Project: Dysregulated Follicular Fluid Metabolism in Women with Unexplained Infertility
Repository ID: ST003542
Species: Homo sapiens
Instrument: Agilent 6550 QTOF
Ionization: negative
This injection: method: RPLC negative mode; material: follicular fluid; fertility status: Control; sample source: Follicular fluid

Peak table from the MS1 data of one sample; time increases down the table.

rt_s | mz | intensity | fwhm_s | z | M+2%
371 | 285.1994 | 8.3e2 | 15 | - | -
373 | 437.0086 | 2.5e3 | 11 | 1 | -
373 | 280.9862 | 1.9e3 | 16 | - | -
373 | 277.1735 | 1.8e3 | 38 | - | -
373 | 365.1353 | 1.6e3 | 15 | - | -
373 | 370.9869 | 1.6e3 | 40 | - | -
373 | 181.8337 | 9.3e2 | 110 | - | -
373 | 154.9232 | 8.6e2 | 30 | - | -
373 | 313.1340 | 8.2e2 | 13 | - | -
373 | 152.8765 | 8.0e2 | 21 | - | -
373 | 386.0070 | 7.8e2 | 12 | - | -
373 | 132.9866 | 7.5e2 | 74 | - | -
373 | 454.1260 | 7.3e2 | 25 | - | -
373 | 200.9927 | 5.9e2 | 7 | - | -
375 | 282.9754 | 1.6e3 | 16 | - | -
375 | 364.9864 | 1.5e3 | 9 | - | -
375 | 320.9824 | 1.4e3 | 13 | - | -
375 | 294.9843 | 1.3e3 | 11 | - | -
375 | 264.8474 | 1.2e3 | 44 | - | -
375 | 279.1514 | 9.3e2 | 20 | - | -
375 | 526.2141 | 8.8e2 | 16 | - | -
375 | 431.2084 | 8.4e2 | 25 | - | -
375 | 150.8564 | 8.1e2 | 33 | - | -
375 | 198.9934 | 7.8e2 | 7 | - | -
375 | 395.2356 | 7.7e2 | 19 | - | -
375 | 124.8879 | 6.0e2 | 11 | - | -
376 | 266.0966 | 1.6e3 | 35 | - | -
376 | 560.2686 | 1.3e3 | 26 | - | -
376 | 527.2137 | 1.2e3 | 16 | - | -
376 | 484.9954 | 1.1e3 | 47 | - | -
376 | 269.8314 | 1.1e3 | 71 | - | -
376 | 501.2701 | 9.8e2 | 18 | - | -
376 | 549.1966 | 8.8e2 | 13 | - | -
376 | 311.1249 | 6.4e2 | 32 | - | -
376 | 421.2170 | 6.2e2 | 13 | - | -
379 | 491.2421 | 3.4e3 | 10 | 1 | -
379 | 334.0020 | 2.6e3 | 35 | - | -
379 | 348.9903 | 2.1e3 | 58 | - | -
379 | 483.1524 | 1.6e3 | 60 | - | -
379 | 349.0260 | 1.5e3 | 42 | - | -
379 | 274.9876 | 1.4e3 | 14 | - | -
379 | 446.9961 | 1.4e3 | 36 | - | -
379 | 215.1594 | 9.2e2 | 31 | - | -
379 | 531.0050 | 8.6e2 | 14 | - | -
379 | 440.1299 | 7.6e2 | 15 | - | -
380 | 364.0487 | 4.3e3 | 33 | 1 | -
380 | 253.0765 | 2.8e3 | 48 | - | -
380 | 497.3246 | 2.2e3 | 13 | - | -
380 | 312.9887 | 1.8e3 | 44 | - | -
380 | 218.9836 | 1.5e3 | 72 | - | -
380 | 264.8442 | 1.1e3 | 12 | - | -
380 | 150.8826 | 1.0e3 | 131 | - | -
380 | 583.2439 | 9.9e2 | 19 | - | -
380 | 518.9987 | 9.9e2 | 43 | - | -
380 | 463.1472 | 9.6e2 | 28 | - | -
382 | 562.2835 | 3.1e3 | 24 | 1 | -
382 | 328.9847 | 1.9e3 | 19 | - | -
382 | 225.8392 | 1.9e3 | 20 | - | -
382 | 236.9850 | 1.4e3 | 27 | - | -
382 | 279.1536 | 1.3e3 | 51 | - | -
382 | 138.9161 | 1.1e3 | 115 | - | -
382 | 618.2693 | 9.8e2 | 22 | - | -
382 | 257.1702 | 8.3e2 | 39 | - | -
382 | 401.1525 | 8.2e2 | 15 | - | -
382 | 152.8797 | 8.2e2 | 17 | - | -
382 | 196.9982 | 7.9e2 | 27 | - | -
382 | 412.1796 | 7.7e2 | 21 | - | -
382 | 156.9508 | 7.7e2 | 67 | - | -
382 | 235.8521 | 7.0e2 | 50 | - | -
382 | 183.8767 | 6.0e2 | 27 | - | -
384 | 342.9819 | 2.4e3 | 44 | - | -
384 | 239.1591 | 2.4e3 | 42 | - | -
384 | 172.8358 | 2.0e3 | 20 | - | -
384 | 246.9926 | 1.6e3 | 49 | - | -
384 | 429.2548 | 1.5e3 | 36 | - | -
384 | 403.1570 | 1.2e3 | 26 | - | -
384 | 313.1402 | 1.1e3 | 25 | - | -
384 | 353.2202 | 1.1e3 | 35 | - | -
384 | 366.1851 | 8.2e2 | 15 | - | -
384 | 396.2027 | 8.1e2 | 12 | - | -
384 | 380.1161 | 8.0e2 | 38 | - | -
384 | 568.9973 | 7.0e2 | 20 | - | -
384 | 311.1811 | 6.4e2 | 24 | - | -
384 | 431.2689 | 6.0e2 | 22 | - | -
387 | 488.1840 | 2.4e3 | 31 | - | -
387 | 230.9835 | 2.0e3 | 26 | - | -
387 | 294.9863 | 1.7e3 | 17 | - | -
387 | 500.2633 | 1.4e3 | 28 | - | -
387 | 515.2718 | 1.4e3 | 32 | - | -
387 | 255.2270 | 1.3e3 | 23 | - | -
387 | 493.2423 | 1.2e3 | 12 | - | -
387 | 256.9768 | 1.2e3 | 19 | - | -
387 | 353.2254 | 1.1e3 | 45 | - | -
387 | 135.0405 | 1.1e3 | 61 | - | -
387 | 321.1397 | 9.7e2 | 42 | - | -
387 | 563.0083 | 9.3e2 | 24 | - | -
387 | 343.1839 | 8.6e2 | 36 | - | -
388 | 620.2876 | 3.1e3 | 26 | - | -
388 | 379.1130 | 1.9e3 | 52 | - | -
388 | 477.0483 | 1.4e3 | 23 | - | -
388 | 288.9841 | 1.2e3 | 44 | - | -
388 | 522.9967 | 1.1e3 | 31 | - | -
388 | 375.2070 | 1.0e3 | 30 | - | -
388 | 140.9137 | 9.1e2 | 16 | - | -
388 | 559.0034 | 9.0e2 | 31 | - | -
388 | 495.2397 | 7.4e2 | 15 | - | -
388 | 492.1838 | 6.4e2 | 10 | - | -
388 | 525.2153 | 6.2e2 | 12 | - | -
391 | 481.1551 | 3.7e3 | 74 | 1 | -
391 | 322.9890 | 2.3e3 | 18 | - | -
391 | 416.9890 | 2.3e3 | 22 | - | -
391 | 186.8696 | 2.1e3 | 217 | - | -
391 | 446.9913 | 1.8e3 | 13 | - | -
391 | 132.8816 | 1.5e3 | 133 | - | -
391 | 409.1294 | 1.1e3 | 21 | - | -
391 | 512.2482 | 9.7e2 | 18 | - | -
392 | 499.2595 | 4.1e3 | 26 | - | -
392 | 440.9871 | 2.4e3 | 15 | - | -
392 | 395.1969 | 2.0e3 | 42 | - | -
392 | 320.9841 | 1.9e3 | 26 | - | -
392 | 312.9935 | 1.8e3 | 24 | - | -
392 | 412.9931 | 1.6e3 | 28 | - | -
392 | 171.1337 | 1.4e3 | 12 | - | -
392 | 260.9886 | 1.2e3 | 46 | - | -
392 | 553.0015 | 9.6e2 | 31 | - | -
392 | 434.2258 | 9.1e2 | 15 | - | -
392 | 501.2759 | 8.3e2 | 31 | - | -
392 | 255.1922 | 8.0e2 | 42 | - | -
394 | 407.1303 | 1.9e3 | 35 | - | -
394 | 134.0696 | 1.3e3 | 69 | - | -
394 | 274.9909 | 1.3e3 | 14 | - | -
397 | 435.1357 | 1.6e3 | 42 | - | -
397 | 218.9848 | 1.6e3 | 21 | - | -
397 | 500.9979 | 1.6e3 | 23 | - | -
397 | 470.9914 | 1.5e3 | 24 | - | -
397 | 233.8563 | 1.2e3 | 35 | - | -
397 | 262.8500 | 1.1e3 | 36 | - | -
397 | 220.9965 | 8.9e2 | 20 | - | -
397 | 314.9134 | 8.1e2 | 25 | - | -
399 | 465.2398 | 3.4e3 | 35 | 1 | -
399 | 386.9869 | 2.1e3 | 33 | - | -
399 | 483.0653 | 1.8e3 | 53 | - | -
399 | 513.0017 | 1.3e3 | 40 | - | -
399 | 166.9874 | 1.1e3 | 14 | - | -
399 | 212.9899 | 1.0e3 | 34 | - | -
399 | 445.1788 | 8.5e2 | 63 | - | -
399 | 149.0562 | 6.9e2 | 36 | - | -
399 | 488.0823 | 6.6e2 | 17 | - | -
400 | 364.9905 | 1.9e3 | 23 | - | -
400 | 385.1653 | 1.5e3 | 12 | - | -
400 | 385.1976 | 1.0e3 | 9 | - | -
400 | 385.2303 | 9.9e2 | 21 | - | -
400 | 455.2164 | 8.7e2 | 20 | - | -
400 | 523.2016 | 6.3e2 | 15 | - | -
402 | 352.9914 | 2.1e3 | 21 | - | -
402 | 485.0710 | 2.1e3 | 36 | - | -
402 | 233.1487 | 1.8e3 | 95 | - | -
402 | 522.9883 | 1.4e3 | 30 | - | -
402 | 489.0810 | 1.2e3 | 13 | - | -
402 | 361.2285 | 1.1e3 | 35 | - | -
402 | 737.3247 | 8.4e2 | 12 | - | -
402 | 555.1396 | 7.4e2 | 25 | - | -
402 | 759.3101 | 6.8e2 | 14 | - | -
403 | 170.8288 | 9.8e2 | 118 | - | -
406 | 459.1921 | 3.3e3 | 39 | 1 | -
406 | 447.1562 | 2.5e3 | 61 | 1 | -
406 | 437.0465 | 2.0e3 | 54 | - | -
406 | 487.0761 | 1.9e3 | 53 | - | -
406 | 284.9887 | 1.8e3 | 53 | - | -
406 | 238.9905 | 1.3e3 | 87 | - | -
406 | 600.9973 | 9.0e2 | 30 | - | -
406 | 412.1860 | 7.1e2 | 15 | - | -
409 | 386.9923 | 1.8e3 | 20 | - | -
409 | 513.2577 | 1.7e3 | 43 | - | -
409 | 198.9936 | 1.4e3 | 44 | - | -
409 | 164.9909 | 1.2e3 | 64 | - | -
409 | 553.1395 | 9.0e2 | 23 | - | -
409 | 159.8534 | 8.0e2 | 51 | - | -
409 | 491.0888 | 6.4e2 | 23 | - | -
411 | 499.2768 | 4.9e3 | 30 | 1 | -
411 | 418.9916 | 2.5e3 | 38 | - | -
411 | 333.1987 | 2.2e3 | 33 | - | -
411 | 262.9883 | 1.8e3 | 53 | - | -
411 | 136.8868 | 1.5e3 | 44 | - | -
411 | 383.1478 | 1.3e3 | 33 | - | -
411 | 325.1424 | 1.2e3 | 61 | - | -
411 | 373.1777 | 9.8e2 | 16 | - | -
411 | 239.0830 | 8.3e2 | 63 | - | -
412 | 335.2142 | 2.9e3 | 33 | 1 | -
412 | 300.9886 | 2.4e3 | 51 | - | -
412 | 452.1651 | 2.0e3 | 34 | - | -
412 | 222.8438 | 2.0e3 | 225 | - | -
412 | 141.8649 | 1.8e3 | 183 | - | -
412 | 490.9974 | 1.8e3 | 21 | - | -
412 | 241.1742 | 1.6e3 | 52 | - | -
412 | 327.2101 | 1.5e3 | 52 | - | -
412 | 552.9969 | 1.2e3 | 8 | - | -
412 | 143.8827 | 1.1e3 | 348 | - | -
412 | 459.9969 | 1.0e3 | 28 | - | -
412 | 134.8630 | 7.2e2 | 18 | - | -
